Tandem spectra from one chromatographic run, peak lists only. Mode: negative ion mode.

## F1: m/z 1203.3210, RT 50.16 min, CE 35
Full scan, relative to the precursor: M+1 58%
strong (>30%): 1023.1694 891.3263 861.4984 873.4525 827.4056 436.8922 395.2885 693.2715 1185.3706 826.7112
medium (5-30%): 1188.0055 695.2971 482.5164 1092.5332 621.4719 859.3489 339.3533 845.5298 496.9848 755.2955 625.2422 909.4972 725.4678 699.4627 379.3289 1113.4006 529.4373 1040.3142 1173.2754 665.4485 1158.8225 668.2248 471.4362
weak (<5%): 583.0309 563.4017 1116.8645

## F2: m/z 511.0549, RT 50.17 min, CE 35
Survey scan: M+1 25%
strong (>30%): 241.0215
medium (5-30%): 269.1633
weak (<5%): 467.2358 341.2181

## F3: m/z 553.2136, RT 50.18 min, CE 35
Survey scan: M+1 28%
strong (>30%): 509.5240 535.3717 399.1769 516.7584 473.2277 505.2688 200.9820
medium (5-30%): 391.3256 417.2067 404.2630 404.8831 385.0709 373.4246 425.3761 451.2646 467.5001 441.1812 493.6826 523.3950 310.9540 209.1672 538.4770 291.3099

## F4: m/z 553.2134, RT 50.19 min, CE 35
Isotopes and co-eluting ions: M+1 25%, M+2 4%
strong (>30%): 523.3793 399.2811 535.2886 509.2211 505.2430
medium (5-30%): 410.7642 508.4241 373.1193 510.6883 491.5652 327.0256 343.2746 451.3077 328.6688 417.2631 357.4197 378.3931 405.0007 449.4768 391.3486 515.2255 385.6626 465.1339 253.8785 293.1345
weak (<5%): 474.7032

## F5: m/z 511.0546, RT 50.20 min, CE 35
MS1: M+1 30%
strong (>30%): 240.9880
medium (5-30%): 269.1263
weak (<5%): 467.2354 343.2274 341.3079 431.1170 167.0566

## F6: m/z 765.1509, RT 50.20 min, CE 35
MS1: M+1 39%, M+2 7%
strong (>30%): 677.1981
medium (5-30%): 617.2010 720.8552
weak (<5%): 635.3819 747.3439 678.9622

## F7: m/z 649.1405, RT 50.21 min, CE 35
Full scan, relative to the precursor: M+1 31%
strong (>30%): 608.3948 589.2834 590.3436 605.5886 607.3250 632.4103 473.5460 606.3000
medium (5-30%): 531.6132 546.4458 229.1724 518.3134 631.3616 317.0715 337.2217 466.3587 470.4333 268.9786 478.1375 515.8873 587.3058 529.3837
weak (<5%): 547.1905 562.5752 367.2385 591.6129 434.4094

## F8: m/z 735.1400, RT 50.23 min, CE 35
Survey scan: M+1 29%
strong (>30%): 647.1954
medium (5-30%): 690.8804 717.3719
weak (<5%): 705.4926 563.3257 269.0693 545.2153 649.2311

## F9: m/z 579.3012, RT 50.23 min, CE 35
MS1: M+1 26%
strong (>30%): 373.1750
medium (5-30%): 533.2816 535.3716
weak (<5%): 561.2446 519.4811 383.0627 499.4378 374.4156 505.6694 285.0627 545.4003 398.9882 474.2032 388.1110 204.9947 293.2299 483.3311 569.7372 234.8308 547.4316 416.4263 239.8618 531.4378 253.1748 559.2169 365.4276 288.3608 396.9355

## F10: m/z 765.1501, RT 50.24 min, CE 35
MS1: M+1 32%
strong (>30%): 677.1276
medium (5-30%): 617.1902 720.9543
weak (<5%): 635.2216 679.0530

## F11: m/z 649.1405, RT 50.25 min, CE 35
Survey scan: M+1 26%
strong (>30%): 590.3819 608.3501 607.3572 473.3601 589.5351
medium (5-30%): 606.3365 562.2427 452.4684 553.4590 299.2463 631.3736 632.7364 605.4695 620.1595 398.1801 476.9664 573.5171 500.9836 548.3902 627.8363 393.1569 348.2391 634.9460 588.4648
weak (<5%): 272.2352 505.1169 337.2828 381.1634 474.0909 306.0107 467.4150 472.4006 587.3924 253.9889 508.5097 615.5986

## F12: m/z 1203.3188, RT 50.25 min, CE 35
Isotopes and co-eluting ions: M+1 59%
strong (>30%): 861.4580 1023.2804 827.2738 1024.4207 891.4331 873.0613 1185.2747 497.2092 1173.9805 683.3953
medium (5-30%): 725.3599 498.3862 694.3961 892.3032 813.5569 396.1939 485.1552 726.1294 1041.0996 828.3005 343.1486 1072.3584 845.0243 874.0107 353.3209 437.1907 649.4406 1186.4850 1042.5212 1007.4700 862.4232 449.9581 693.4169 551.7128 717.2762 382.7831

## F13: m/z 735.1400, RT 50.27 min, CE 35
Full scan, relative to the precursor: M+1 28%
strong (>30%): 648.3463 647.7433 718.4431 717.4372 705.5721
medium (5-30%): 559.3937 563.2222 268.9384 270.1210 706.4669 692.1240 607.2129 545.1124 691.4036 560.3685 564.3236 417.0385 606.2614 389.1390 650.2280 546.4870
weak (<5%): 618.2786 688.2547 588.3541 687.5341 615.5106 692.8189 306.0864 700.2039 553.3882 699.3632 530.2700 487.3408 428.2334 308.2672 656.7327

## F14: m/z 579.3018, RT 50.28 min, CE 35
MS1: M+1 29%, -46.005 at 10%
strong (>30%): 373.1454 535.2365 533.3452
medium (5-30%): 561.4442 540.4680 547.8533 475.4578 476.3195 559.1812
weak (<5%): 493.3500 503.1534 249.0122 505.4422 543.3369 306.1735 253.1400 447.3031 340.9463 463.4714 301.1466 284.9648 416.8682 537.6310 548.9005 431.0822 241.1245 526.9944 536.9515 365.2458 429.0419 423.4699 499.2712 468.2906 385.4674 251.2392 445.0231

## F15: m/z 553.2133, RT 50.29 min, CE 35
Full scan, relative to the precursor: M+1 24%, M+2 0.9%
strong (>30%): 536.3264 510.2114
medium (5-30%): 467.2001 404.4138 482.5066 206.2215 399.1542 474.4235 450.5480 400.4362 396.2557 523.8731 339.2031 323.2654 392.1313 500.3870 387.0421 452.3370 434.3038 201.0318 305.3436 316.1259 328.2729

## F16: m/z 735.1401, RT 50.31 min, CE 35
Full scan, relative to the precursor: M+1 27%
strong (>30%): 648.1894 717.3569
medium (5-30%): 718.4692 692.2757 691.3812 705.3456 559.5722 706.3681 270.0742 564.4269 713.9849 665.3865 560.3287 545.2499 647.1390
weak (<5%): 687.4532 673.0080 465.2645 670.4529 251.0971 648.9322 269.0522 607.2640 606.6268 711.7053 616.3715 693.3898 649.6496 602.8712 354.4174 343.0977 563.3726 569.4533 517.3510 542.3717 546.4957

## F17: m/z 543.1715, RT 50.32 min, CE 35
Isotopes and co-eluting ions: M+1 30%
strong (>30%): 525.1741 205.0268 499.3267 423.4446 501.1856 206.0065
medium (5-30%): 207.2573 515.2927 497.2457 337.2892 414.3314 527.4181 412.4476 186.7804 463.0172 411.3686 431.2305 455.2037 495.5225 528.1390 416.2488 457.3190 333.2038 378.1202 357.2115 239.0731 498.4293 288.9709 377.2702 253.1405
weak (<5%): 482.1239 389.2959 159.1001 507.5092

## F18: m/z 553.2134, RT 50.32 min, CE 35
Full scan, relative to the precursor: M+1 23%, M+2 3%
strong (>30%): 510.3998 202.2550 330.3075
medium (5-30%): 432.1144 399.3907 200.7935 457.8739 306.1072 444.2646 400.2419 539.3886 488.3973 388.3754 536.7386 477.2938 408.4522 288.0092 422.0591 260.1420
weak (<5%): 239.0326 352.2805 506.6146 230.2480 393.3706 508.2237 247.1711 196.0663 414.3845

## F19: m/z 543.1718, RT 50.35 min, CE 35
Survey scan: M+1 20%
strong (>30%): 525.4266 207.0879 205.0785 483.2798 467.3570 459.3533 497.4016 206.1015 499.7213 498.7644 266.8965 501.1993
medium (5-30%): 460.8539 507.4842 379.1688 359.2144 241.1367 514.9080 212.9862 479.9886 455.2521 496.5949 513.4320 247.1351 304.2911 345.0779 253.1411 391.1276 421.3510 484.3226 529.2807 435.4838 469.4429 363.0967 463.1387 270.7173

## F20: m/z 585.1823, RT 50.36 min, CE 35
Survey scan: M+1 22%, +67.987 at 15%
strong (>30%): 566.5773 400.2336 541.2988 337.0014 499.2586 567.4359 399.3055 419.3624 489.5569 453.1926 565.9533 274.3295 401.2124 254.2141 283.0710 494.8945 571.2205 549.5490 511.5029 451.1555
medium (5-30%): 383.3793 497.3856 539.0289 341.3035 357.0710 255.2618 291.3612 272.2451 525.1313 244.0586 420.4135 373.0565 513.4997 167.1544 403.3320 555.5013

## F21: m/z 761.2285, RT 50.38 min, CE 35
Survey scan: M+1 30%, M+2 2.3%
strong (>30%): 545.2215 563.2764
medium (5-30%): 269.1202 687.2371 743.2634
weak (<5%): 717.3437 491.2958 699.3082 641.2308 716.3397

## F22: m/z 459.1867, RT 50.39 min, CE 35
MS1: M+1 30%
strong (>30%): 415.3532 423.3869
medium (5-30%): 371.1550 441.2805 285.2714 329.1997 397.3611 309.2194 431.5078 444.3044 413.1051 399.2783 275.3196 252.9925
weak (<5%): 387.3748 236.0820 235.0427 311.0245 325.1505 167.0235 396.7299 300.9100 203.0236 327.2188 417.4468 221.0363 269.3116 339.2869 296.1743 351.0668 297.1404 208.9615 416.0637 163.1335 398.2101 400.2950

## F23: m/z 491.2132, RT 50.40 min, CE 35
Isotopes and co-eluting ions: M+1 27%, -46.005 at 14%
strong (>30%): 445.3397
medium (5-30%): 329.2109
weak (<5%): 476.2127 473.2993 285.1573

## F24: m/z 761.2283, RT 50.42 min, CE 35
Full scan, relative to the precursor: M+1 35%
strong (>30%): 545.2356 563.2038
medium (5-30%): 269.0645 743.2000 687.1718 491.3015
weak (<5%): 717.2775 699.3658 565.3371 738.5532 311.1872

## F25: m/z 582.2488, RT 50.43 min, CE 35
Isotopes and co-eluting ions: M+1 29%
strong (>30%): 272.1505 510.4835 564.4662 254.1794
medium (5-30%): 384.2026 530.3815 538.3195 309.1752 400.2061 548.3809 563.7646 306.0420 468.5101 357.3066 546.4310 435.2772 537.3455 562.4089 210.0311 496.1702 381.2889 238.3012
weak (<5%): 374.0004 344.1625 364.3602 402.0663 355.9649 436.1600 462.5363 522.1540 388.3694 526.6284 453.2521 480.1629 426.9847 358.3749

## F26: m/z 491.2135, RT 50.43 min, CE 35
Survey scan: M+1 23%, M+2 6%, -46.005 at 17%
strong (>30%): 445.3502
medium (5-30%): 329.1169
weak (<5%): 285.1786 449.2682 371.1754 447.1758 240.9706 343.3260 311.2342 287.1703

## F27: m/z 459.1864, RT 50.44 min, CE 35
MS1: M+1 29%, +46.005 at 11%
strong (>30%): 415.2802 423.3212
medium (5-30%): 311.0899 369.3233 371.2775 251.0831 441.0965 406.8750 256.8893 397.2471 413.2650
weak (<5%): 353.1790 297.2120 415.9559 329.2582 387.0570 399.3384 233.0291 138.9725 412.4015 309.2490 313.2108 235.2361 283.1932 379.0861 431.2203 207.1914 276.0791 343.0953 175.1469 208.9755 274.8931 339.3199 236.0857 243.1905 429.3719

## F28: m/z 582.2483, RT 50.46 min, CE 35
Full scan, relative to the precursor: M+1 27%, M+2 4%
strong (>30%): 272.1436 564.2336 510.2847
medium (5-30%): 309.2245 538.2297 254.1487 530.2978 548.4419 453.3475 520.6791 344.1854 210.2029 399.2360 435.2203 343.3425 502.4310 306.0517 435.9818 417.2430 518.5110 537.4276 492.3194
weak (<5%): 563.2962 358.3309 388.1799 400.3408 536.1750 346.2325 376.0219 179.0425 535.4098 333.2477 466.2340 468.3993 414.4458 419.4601

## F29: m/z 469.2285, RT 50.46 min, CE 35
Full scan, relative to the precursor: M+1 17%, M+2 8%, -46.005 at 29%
strong (>30%): 423.2723
medium (5-30%): 425.2842 340.3663 451.2432
weak (<5%): 407.3497 427.3109 322.3918 193.0857 325.1861 397.1081

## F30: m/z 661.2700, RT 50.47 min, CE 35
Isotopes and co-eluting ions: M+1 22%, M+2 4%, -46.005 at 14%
strong (>30%): 617.4323
medium (5-30%): 639.0306 563.1913 643.3084 469.5667 471.4298 615.1803
weak (<5%): 644.0684 401.3248 399.0765 567.4536 601.3134 629.5538 411.4122 597.2037 584.6552 605.2300 509.0594 450.1366 425.1021 573.3292 490.7752 575.4656 580.5784 475.1086 602.3994 630.8691 209.2074 539.2062 627.3160 528.6593 633.5125

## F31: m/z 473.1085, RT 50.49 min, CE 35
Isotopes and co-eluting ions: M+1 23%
strong (>30%): 269.0823 268.0707 413.1840
medium (5-30%): 311.0887
weak (<5%): 270.0749 414.2722 283.1666

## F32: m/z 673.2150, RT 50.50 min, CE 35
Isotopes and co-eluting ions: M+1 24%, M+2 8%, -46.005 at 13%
strong (>30%): 655.2283 311.0696
medium (5-30%): 629.2724 643.2495 373.2291 627.2396 497.3364 541.3388 611.2062 509.9041 361.2409 510.6848 593.0880 511.4605 278.9308 605.2535 642.1366 508.2914 585.2919 505.2103 335.1873 651.4664
weak (<5%): 481.6773 653.3307 632.8658 484.1124 493.2225 352.9082 403.2664 563.3491 506.2300 547.3876 564.2081 587.3577 597.6788 417.1426

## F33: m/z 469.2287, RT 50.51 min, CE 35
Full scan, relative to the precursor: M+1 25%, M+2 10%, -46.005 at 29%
strong (>30%): 423.2865
medium (5-30%): 425.2293 340.3324 451.2818
weak (<5%): 407.1569 409.1241 427.2697 265.1162

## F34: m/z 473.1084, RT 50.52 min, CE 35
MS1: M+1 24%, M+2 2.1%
strong (>30%): 269.0774 268.0723
medium (5-30%): 413.1755 311.1248
weak (<5%): 270.1339 414.2129 323.0598 335.0768

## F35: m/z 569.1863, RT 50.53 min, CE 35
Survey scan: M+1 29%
strong (>30%): 521.2092 407.2885 551.4129 203.0974 373.3966 229.2162 523.0601 525.3073 539.2449
medium (5-30%): 372.2241 231.0504 483.2451 437.1108 524.2661 271.0963 245.0716 451.4556 306.0628 527.1829 239.2132 469.1353 477.2814 299.3460 510.2396 552.4317 297.3007 193.0354 335.3835 292.3562 325.0334 509.2765 303.3476 387.2399 393.2131 531.3829 465.5098

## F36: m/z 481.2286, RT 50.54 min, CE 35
strong (>30%): 435.2756

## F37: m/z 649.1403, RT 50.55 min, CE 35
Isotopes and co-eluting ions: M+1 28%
strong (>30%): 607.2682 619.4005 632.8099
medium (5-30%): 563.2056 474.3875 591.5101 325.2598 605.2570 633.5677 445.5120 475.2610 217.0425 526.4378 453.0264 587.6072 390.3083 356.0092 547.2405 473.2377 443.3051 576.9863 311.0273 636.3550 539.0557 350.8511 565.6516 609.4645 585.0169 307.0001 329.2988 479.5221 423.0486 335.0191
weak (<5%): 299.1815 337.2233 603.6531

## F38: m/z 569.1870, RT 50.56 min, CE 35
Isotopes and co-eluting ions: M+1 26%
strong (>30%): 551.4235 525.4634 407.2657 203.0540 521.2249 522.9344 509.3757 253.1974 229.1282 393.1515
medium (5-30%): 477.3536 543.2869 527.3291 373.0803 539.3423 449.1534 345.2239 353.2540 560.4760 225.1394 398.9014 533.5600 313.3231 507.0328 535.3775 339.1037 179.2153 427.2615 483.5056 546.9142 451.4666 365.3756 387.4654 471.7230 201.2342 473.0672

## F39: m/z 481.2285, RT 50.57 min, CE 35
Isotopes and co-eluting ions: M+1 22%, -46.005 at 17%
strong (>30%): 435.2882
weak (<5%): 445.3385

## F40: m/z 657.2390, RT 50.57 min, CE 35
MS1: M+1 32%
strong (>30%): 613.3793
weak (<5%): 571.3328 311.1280 457.0353

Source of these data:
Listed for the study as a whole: Petroselinum crispum, blank sample
Mass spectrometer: LTQ-FT (Thermo Fisher Scientific)
Run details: tissue: root; organism: Petroselinum crispum; cultivar: Paramount; treatment: cultivation shelf grown
Title: LC-MS analysis of parsley
Repository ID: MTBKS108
